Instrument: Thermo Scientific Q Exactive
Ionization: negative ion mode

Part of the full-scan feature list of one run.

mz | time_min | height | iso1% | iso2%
756.504 | 7.19 | 1.2e5 | - | -
925.011 | 7.19 | 1.2e5 | - | -
275.481 | 7.20 | 7.2e5 | - | -
551.993 | 7.20 | 6.1e5 | - | -
500.279 | 7.20 | 4.2e5 | - | -
983.340 | 7.20 | 1.9e5 | - | -
71.013 | 7.20 | 1.8e5 | - | -
977.349 | 7.20 | 1.8e5 | - | -
463.488 | 7.20 | 1.6e5 | - | -
903.759 | 7.20 | 1.5e5 | 99 | -
382.984 | 7.20 | 1.3e5 | - | -
434.490 | 7.20 | 7.3e5 | - | -
480.657 | 7.20 | 5.5e5 | - | -
982.008 | 7.20 | 3.3e5 | - | -
588.660 | 7.20 | 3.1e5 | - | -
798.676 | 7.20 | 1.8e5 | - | -
512.997 | 7.20 | 1.6e5 | - | -
730.502 | 7.20 | 1.5e5 | - | -
876.758 | 7.20 | 1.2e5 | - | -
130.957 | 7.21 | 6.9e5 | - | -
837.007 | 7.21 | 5.8e5 | - | -
300.984 | 7.21 | 5.6e5 | - | -
515.326 | 7.21 | 4.3e5 | - | -
410.652 | 7.21 | 4.3e5 | - | -
944.011 | 7.21 | 4.0e5 | 79 | -
767.335 | 7.21 | 3.8e5 | - | -
697.995 | 7.21 | 3.0e5 | - | -
639.666 | 7.21 | 2.9e5 | - | -
170.024 | 7.21 | 2.7e5 | - | -
391.653 | 7.21 | 2.6e5 | - | -
838.505 | 7.21 | 2.3e5 | - | -
194.976 | 7.21 | 1.8e5 | - | -
891.507 | 7.21 | 1.8e5 | 134 | -
704.499 | 7.21 | 1.7e5 | - | -
140.922 | 7.21 | 1.7e5 | - | -
980.345 | 7.21 | 1.3e5 | - | -
332.478 | 7.21 | 8.2e5 | - | -
551.328 | 7.21 | 5.7e5 | - | -
930.760 | 7.21 | 1.5e5 | - | -
749.667 | 7.21 | 1.3e5 | - | -
